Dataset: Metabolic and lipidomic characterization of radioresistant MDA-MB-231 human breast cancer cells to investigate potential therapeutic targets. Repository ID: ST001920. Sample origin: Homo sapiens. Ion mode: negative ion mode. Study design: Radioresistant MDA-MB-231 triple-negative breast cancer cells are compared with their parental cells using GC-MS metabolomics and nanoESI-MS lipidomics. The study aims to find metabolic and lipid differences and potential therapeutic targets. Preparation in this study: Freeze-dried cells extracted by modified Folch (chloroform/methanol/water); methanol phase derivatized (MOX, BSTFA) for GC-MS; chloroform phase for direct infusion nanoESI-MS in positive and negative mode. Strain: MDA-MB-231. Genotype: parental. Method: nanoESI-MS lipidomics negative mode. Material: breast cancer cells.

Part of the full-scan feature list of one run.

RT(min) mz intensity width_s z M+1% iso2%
1.74 641.9 2.8e3 3 - - -
1.74 1088.6 2.2e3 6 - - -
1.75 790.1 3.4e3 2 - - -
1.75 832.4 3.1e3 11 - - -
1.75 750.6 2.7e3 6 - - -
1.75 619.2 2.4e3 6 - - -
1.75 1052.1 2.1e3 1 - - -
1.75 539.0 5.9e3 1 - - -
1.75 1040.4 2.9e3 6 - - -
1.75 579.0 2.3e3 1 - - -
1.75 864.7 3.8e3 5 1 42 -
1.75 805.5 3.5e3 4 - - -
1.75 607.5 3.3e3 2 - - -
1.75 1063.7 2.2e3 2 - - -
1.75 621.1 2.2e3 5 - - -
1.75 822.5 2.1e3 5 1 51 -
1.75 809.7 3.7e3 12 - - -
1.75 818.7 2.7e3 2 - - -
1.75 1038.9 2.5e3 7 - - -
1.75 1064.4 2.5e3 8 - - -
1.75 568.2 5.8e3 8 - - -
1.75 785.3 5.8e3 1 - - -
1.75 1042.5 2.6e3 7 - - -
1.75 597.5 2.5e3 3 - - -
1.75 844.3 2.5e3 2 - - -
1.75 605.9 2.3e3 3 - - -
1.76 556.6 3.7e3 4 - - -
1.76 810.1 3.5e3 4 - - -
1.76 831.8 3.1e3 4 - - -
1.76 833.5 2.8e3 1 - - -
1.76 830.8 2.5e3 11 - - -
1.76 1062.4 2.2e3 9 - - -
1.76 558.3 4.9e3 8 - - -
1.76 861.6 4.9e3 7 - - -
1.76 509.4 4.2e3 1 - - -
1.76 630.8 2.7e3 1 - - -
1.76 1067.6 3.2e3 2 1 63 -
1.76 580.2 3.0e3 9 - - -
1.76 577.8 2.9e3 1 - - -
1.76 804.5 2.8e3 3 - - -
1.76 835.1 2.7e3 4 - - -
1.76 617.4 2.5e3 3 - - -
1.76 577.3 2.5e3 8 - - -
1.76 1068.6 2.4e3 8 - - -
1.76 837.7 2.3e3 3 - - -
1.76 610.3 5.3e3 4 - - -
1.76 818.4 4.7e3 8 1 70 -
1.76 534.0 3.3e3 6 - - -
1.76 598.4 2.8e3 3 - - -
1.76 831.5 2.7e3 10 - - -
1.76 556.1 2.4e3 4 - - -
1.76 732.0 2.1e3 2 - - -
1.76 560.3 5.7e3 4 - - -
1.76 607.8 4.6e3 3 - - -
1.76 807.0 4.5e3 5 - - -
1.76 808.4 4.1e3 2 - - -
1.76 812.5 3.0e3 7 1 72 -
1.76 721.6 2.3e3 5 - - -
1.76 622.6 2.3e3 13 - - -
1.76 1043.3 2.3e3 1 - - -
1.76 911.6 2.2e3 3 - - -
1.77 748.6 5.4e3 8 - - -
1.77 612.1 3.9e3 1 - - -
1.77 811.5 2.5e3 11 - - -
1.77 812.2 2.4e3 11 1 74 -
1.77 816.4 2.1e3 10 - - -
1.77 887.8 5.0e3 1 - - -
1.77 889.6 3.5e3 8 1 63 -
1.77 634.3 2.7e3 10 - - -
1.77 836.6 4.2e3 5 - - -
1.77 607.6 3.8e3 4 - - -
1.77 722.7 2.6e3 3 - - -
1.77 816.4 2.3e3 11 - - -
1.77 1064.2 2.3e3 3 - - -
1.77 1086.7 2.2e3 1 - - -
1.77 745.6 2.4e3 5 - - -
1.77 619.0 2.2e3 5 - - -
1.77 831.0 2.2e3 7 - - -
1.78 759.6 5.4e3 4 - - -
1.78 612.5 4.1e3 5 - - -
1.78 592.3 3.9e3 1 - - -
1.78 509.2 6.0e3 6 - - -
1.78 790.6 5.3e3 2 - - -
1.78 618.6 2.1e3 3 - - -
1.78 886.7 5.8e3 6 - - -
1.78 559.5 4.4e3 6 - - -
1.78 818.6 3.5e3 1 - - -
1.78 806.2 3.1e3 5 - - -
1.78 766.5 2.3e3 5 - - -
1.78 1067.3 2.2e3 11 - - -
1.78 789.1 4.3e3 1 - - -
1.78 862.6 3.1e3 8 - - -
1.78 824.5 2.2e3 2 - - -
1.78 835.6 5.3e3 6 - - -
1.78 592.3 4.3e3 7 - - -
1.78 617.1 2.9e3 2 - - -
1.78 507.1 2.8e3 14 - - -
1.78 618.3 2.7e3 4 - - -
1.78 649.0 2.4e3 7 1 63 -
1.78 626.2 2.3e3 11 - - -
1.79 596.2 6.0e3 12 1 60 -
1.79 511.4 4.1e3 1 - - -
1.79 567.4 3.9e3 4 - - -
1.79 889.7 2.9e3 1 1 60 -
1.79 774.7 2.9e3 3 - - -
1.79 512.0 2.6e3 7 - - -
1.79 1062.5 2.4e3 1 - - -
1.79 789.4 5.7e3 6 - - -
1.79 758.2 4.4e3 12 - - -
1.79 606.3 2.9e3 3 - - -
1.79 631.2 2.7e3 6 - - -
1.79 1068.7 2.7e3 2 - - -
1.79 792.5 2.4e3 7 - - -
1.79 1067.7 2.3e3 5 - - -
1.79 634.1 2.3e3 12 - - -
1.79 838.5 2.4e3 7 - - -
1.79 550.1 4.0e3 10 - - -
1.79 861.6 3.6e3 4 - - -
1.79 732.2 2.2e3 7 1 64 -
1.79 1042.2 2.1e3 8 - - -
1.80 568.4 4.4e3 2 - - -
1.80 834.4 3.6e3 3 - - -
1.80 806.7 2.7e3 2 - - -
1.80 831.5 2.2e3 1 - - -
1.80 634.7 2.2e3 6 - - -
1.80 721.6 2.2e3 6 - - -
1.80 761.3 6.1e3 5 - - -
1.80 589.7 3.7e3 4 - - -
1.80 775.6 3.0e3 5 - - -
1.80 579.1 2.9e3 9 - - -
1.80 549.1 2.6e3 10 - - -
1.80 506.8 2.2e3 2 - - -
1.80 614.0 3.7e3 7 - - -
1.80 789.9 3.6e3 1 - - -
1.80 556.5 3.3e3 3 - - -
1.80 1066.3 2.8e3 7 - - -
1.80 844.5 2.7e3 7 - - -
1.80 749.6 2.4e3 6 - - -
1.80 633.0 3.8e3 7 - - -
1.80 534.0 3.5e3 6 - - -
1.80 790.7 3.2e3 2 - - -
1.80 618.0 3.1e3 3 - - -
1.80 777.6 2.7e3 7 1 69 -
1.80 578.7 2.2e3 2 - - -
1.80 539.8 2.1e3 3 - - -
1.80 533.3 3.5e3 3 - - -
1.81 616.2 5.1e3 1 - - -
1.81 864.7 3.9e3 3 1 46 -
1.81 508.1 2.7e3 7 - - -
1.81 750.5 2.6e3 4 - - -
1.81 626.2 2.1e3 7 - - -
1.81 806.8 3.8e3 7 - - -
1.81 600.1 2.9e3 5 - - -
1.81 883.5 2.8e3 7 - - -
1.81 889.6 2.7e3 3 - - -
1.81 615.4 2.5e3 3 - - -
1.81 484.1 2.4e3 8 - - -
1.81 720.6 2.2e3 4 - - -
1.81 582.0 4.1e3 4 - - -
1.81 612.9 4.0e3 6 - - -
1.81 551.5 2.8e3 1 - - -
1.81 1065.5 2.7e3 8 - - -
1.81 766.6 2.7e3 10 - - -
1.81 792.4 2.3e3 6 - - -
1.81 595.1 4.8e3 3 - - -
1.81 578.4 4.8e3 5 1 50 -
1.81 590.1 4.1e3 10 - - -
1.81 623.6 3.4e3 1 1 54 -
1.81 551.9 3.3e3 4 - - -
1.81 632.7 2.9e3 7 - - -
1.81 783.4 2.5e3 9 - - -
1.81 1065.5 2.5e3 3 - - -
1.81 617.2 2.4e3 1 - - -
1.81 859.6 2.3e3 1 1 76 -
1.81 588.8 4.3e3 12 - - -
1.81 831.6 3.9e3 4 - - -
1.81 834.5 3.4e3 5 - - -
1.81 597.4 3.2e3 4 - - -
1.81 640.2 3.1e3 12 - - -
1.81 1038.6 2.6e3 6 - - -
1.81 773.7 2.5e3 6 - - -
1.81 549.8 2.5e3 3 - - -
1.81 1012.5 2.4e3 7 - - -
1.82 719.6 3.0e3 6 - - -
1.82 757.7 3.0e3 3 - - -
1.82 844.4 2.8e3 7 - - -
1.82 722.5 2.7e3 5 - - -
1.82 732.6 2.3e3 2 - - -
1.82 592.1 4.4e3 6 - - -
1.82 883.7 2.6e3 2 - - -
1.82 550.7 2.1e3 3 - - -
1.82 776.6 3.7e3 10 - - -
1.82 617.0 3.2e3 13 - - -
1.82 862.5 3.0e3 4 - - -
1.82 749.6 3.0e3 3 - - -
1.82 835.6 5.6e3 2 - - -
1.82 508.5 4.2e3 4 - - -
1.82 552.0 3.5e3 3 1 50 -
1.82 832.0 2.7e3 5 - - -
1.82 582.3 4.8e3 8 - - -
1.82 551.2 3.4e3 4 - - -
1.82 746.6 3.3e3 6 - - -
1.82 533.2 3.1e3 2 - - -
1.82 577.5 2.4e3 1 - - -
1.83 784.6 3.7e3 8 - - -
1.83 804.5 2.6e3 4 - - -
1.83 911.6 2.4e3 7 - - -
1.83 1042.8 2.2e3 3 - - -
1.83 864.3 2.2e3 6 1 81 -
1.83 511.0 5.4e3 5 - - -
1.83 550.4 3.6e3 5 - - -
1.83 617.2 2.8e3 2 - - -
1.83 618.3 2.5e3 3 - - -
1.83 621.3 2.3e3 1 - - -
1.83 551.6 2.3e3 1 - - -
1.83 750.5 2.8e3 7 - - -
1.83 774.5 2.5e3 7 - - -
1.83 986.5 2.1e3 3 - - -
1.83 509.1 6.0e3 4 - - -
1.83 576.3 3.5e3 4 - - -
1.83 580.1 3.1e3 4 - - -
1.83 837.5 2.7e3 6 - - -
1.83 792.6 2.3e3 2 1 79 -
1.83 637.1 2.2e3 7 - - -
1.83 642.2 2.2e3 1 - - -
1.84 809.7 3.8e3 19 - - -
1.84 1038.9 2.7e3 26 1 73 -
1.84 1067.9 2.2e3 2 - - -
1.84 610.4 5.8e3 5 - - -
1.84 616.1 5.1e3 6 - - -
1.84 598.4 2.6e3 5 - - -
1.84 773.6 2.4e3 4 - - -
1.84 1060.6 2.3e3 7 - - -
1.84 818.4 4.7e3 4 - - -
1.84 833.6 4.2e3 6 - - -
1.84 549.5 2.1e3 2 - - -
1.84 539.2 6.0e3 5 - - -
1.84 863.8 4.8e3 1 1 83 23
1.84 576.1 3.9e3 6 - - -
1.84 775.6 3.1e3 5 - - -
1.84 790.9 2.7e3 1 - - -
1.84 618.0 2.7e3 4 - - -
1.84 835.3 3.6e3 2 - - -
1.84 582.0 2.8e3 1 - - -
1.84 548.4 2.2e3 2 - - -
1.85 609.6 4.7e3 4 - - -
1.85 566.8 4.2e3 10 - - -
1.85 561.7 6.2e3 4 - - -
1.85 889.6 3.3e3 3 - - -
1.85 861.3 3.0e3 1 - - -
1.85 1061.8 2.7e3 2 1 97 -
1.85 821.6 2.1e3 5 - - -
1.85 612.1 3.9e3 4 - - -
1.85 819.5 3.2e3 4 - - -
1.85 591.0 3.0e3 7 - - -
1.85 746.6 2.8e3 11 - - -
1.85 549.8 2.5e3 1 - - -
1.85 722.8 2.5e3 1 - - -
1.85 757.4 2.3e3 5 - - -
1.85 583.9 6.2e3 4 - - -
1.85 588.2 4.3e3 3 - - -
1.85 774.5 3.3e3 3 - - -
1.85 579.1 2.9e3 6 - - -
1.85 600.1 2.9e3 2 - - -
1.85 1066.6 2.9e3 12 - - -
1.85 626.0 2.7e3 2 - - -
1.85 778.5 2.5e3 6 1 62 -
1.85 1068.3 2.1e3 5 - - -
1.85 784.3 4.4e3 7 - - -
1.85 836.5 4.2e3 10 - - -
1.85 559.9 4.0e3 4 - - -
1.85 775.6 3.7e3 7 - - -
1.85 540.2 3.4e3 8 - - -
1.85 510.4 3.4e3 4 - - -
1.85 1040.5 3.3e3 8 - - -
1.85 745.6 2.2e3 11 - - -
1.86 587.7 3.7e3 1 - - -
1.86 576.0 3.4e3 5 - - -
1.86 818.7 3.1e3 1 - - -
1.86 1067.2 2.8e3 7 1 79 -
1.86 871.6 2.4e3 3 1 78 -
1.86 624.2 2.4e3 10 - - -
1.86 1060.5 2.1e3 2 1 95 -
1.86 578.2 5.3e3 8 - - -
1.86 761.8 4.3e3 1 - - -
1.86 722.5 2.5e3 5 - - -
1.86 600.6 2.4e3 1 - - -
1.86 622.2 2.4e3 8 - - -
1.86 789.4 5.6e3 11 - - -
1.86 861.6 4.5e3 2 - - -
1.86 533.3 3.3e3 5 - - -
1.86 625.2 2.7e3 6 - - -
1.86 534.2 4.1e3 6 - - -
1.86 1040.2 2.3e3 4 - - -
1.86 716.6 2.3e3 7 - - -
1.86 532.7 2.3e3 5 - - -
1.87 595.7 3.7e3 5 - - -
1.87 784.3 3.7e3 19 - - -
1.87 791.4 2.3e3 7 - - -
1.87 639.5 2.1e3 1 - - -
1.87 609.6 6.0e3 5 - - -
1.87 559.3 5.5e3 1 - - -
1.87 631.0 3.2e3 8 - - -
1.87 632.2 3.0e3 7 - - -
1.87 1014.7 2.4e3 5 - - -
1.87 512.3 2.1e3 2 - - -
1.87 773.6 2.3e3 4 - - -
1.87 757.9 4.7e3 4 - - -
1.87 748.6 4.5e3 4 1 57 -
1.87 590.2 4.2e3 5 - - -
1.87 718.6 4.2e3 3 - - -
1.87 1040.8 2.9e3 3 - - -
1.87 838.5 2.4e3 3 - - -
1.87 863.1 2.3e3 2 - - -
1.87 538.3 5.4e3 5 - - -
1.87 589.0 4.2e3 6 - - -
1.87 1066.4 3.5e3 7 - - -
1.87 617.1 2.7e3 3 - - -
1.87 750.6 2.6e3 3 - - -
1.87 1012.6 2.5e3 7 - - -
1.88 790.4 4.0e3 6 - - -
1.88 805.5 3.7e3 8 - - -
1.88 551.5 2.4e3 2 - - -
1.88 1065.2 2.2e3 4 - - -
1.88 762.4 3.0e3 10 - - -
1.88 819.6 2.6e3 2 - - -
1.88 808.1 6.0e3 10 1 63 -
1.88 835.6 5.0e3 4 - - -
1.88 556.5 3.1e3 3 - - -
1.88 1064.6 2.5e3 5 - - -
1.88 555.1 2.5e3 2 - - -
1.88 861.3 2.3e3 3 - - -
1.88 751.5 2.2e3 7 - - -
1.88 886.6 5.8e3 5 - - -
1.88 633.1 3.4e3 5 - - -
1.88 762.3 2.8e3 4 - - -
1.88 837.6 2.8e3 6 - - -
1.88 1041.3 2.2e3 3 - - -
1.88 1069.6 2.1e3 6 - - -
1.88 758.2 4.5e3 9 - - -
1.88 615.7 4.2e3 2 1 62 -
1.88 774.6 3.0e3 2 - - -
1.88 551.3 2.8e3 2 - - -
1.88 773.7 2.3e3 1 - - -
1.89 863.6 5.8e3 2 1 60 23
1.89 631.3 2.9e3 3 - - -
1.89 510.6 2.8e3 1 - - -
1.89 783.6 2.7e3 8 - - -
1.89 619.1 2.5e3 4 - - -
1.89 812.3 2.4e3 2 1 75 -
1.89 1062.9 2.3e3 3 - - -
1.89 607.1 4.2e3 4 - - -
1.89 582.0 3.5e3 3 - - -
1.89 533.8 2.6e3 8 - - -
1.89 883.8 2.6e3 1 1 83 -
1.89 593.5 4.0e3 5 - - -
1.89 539.6 3.9e3 2 - - -
1.89 759.4 3.8e3 3 - - -
1.89 626.3 2.4e3 8 - - -
1.89 1038.3 2.2e3 5 - - -
1.89 483.1 2.2e3 9 - - -
1.89 814.2 2.1e3 1 - - -
1.89 888.6 3.9e3 4 - - -
1.89 1042.4 2.7e3 3 - - -
1.89 722.6 2.6e3 5 - - -
1.89 623.4 2.1e3 2 - - -
1.90 776.6 3.3e3 6 - - -
1.90 540.3 3.2e3 3 - - -
1.90 792.5 2.4e3 7 - - -
1.90 636.0 2.1e3 5 - - -
1.90 804.4 2.1e3 7 - - -
1.90 886.6 5.7e3 6 - - -
1.90 616.9 2.6e3 2 - - -
1.90 617.8 2.3e3 1 - - -
1.90 538.9 5.6e3 5 - - -
1.90 613.1 4.2e3 5 - - -
1.90 806.9 3.4e3 6 - - -
1.90 883.6 2.9e3 9 - - -
1.90 1091.4 2.2e3 3 - - -
1.90 590.0 3.5e3 3 - - -
1.90 833.7 2.7e3 11 1 78 -
1.90 1036.9 2.7e3 4 - - -
1.90 804.6 2.6e3 7 - - -
1.90 812.6 2.2e3 8 - - -
1.90 718.6 4.2e3 6 - - -
1.90 552.2 3.2e3 6 - - -
1.90 890.6 3.2e3 2 - - -
1.90 579.1 2.8e3 3 - - -
1.90 569.3 2.8e3 8 - - -
1.90 1064.9 2.4e3 8 - - -
1.90 1088.9 2.3e3 6 - - -
1.90 1086.7 2.1e3 5 - - -
1.91 818.5 4.0e3 7 1 76 -
1.91 864.5 3.3e3 3 - - -
1.91 759.1 3.2e3 2 - - -
1.91 889.6 3.1e3 4 - - -
1.91 836.2 2.9e3 3 - - -
1.91 600.4 2.8e3 4 - - -
1.91 750.5 2.2e3 3 - - -
1.91 833.9 2.2e3 2 - - -
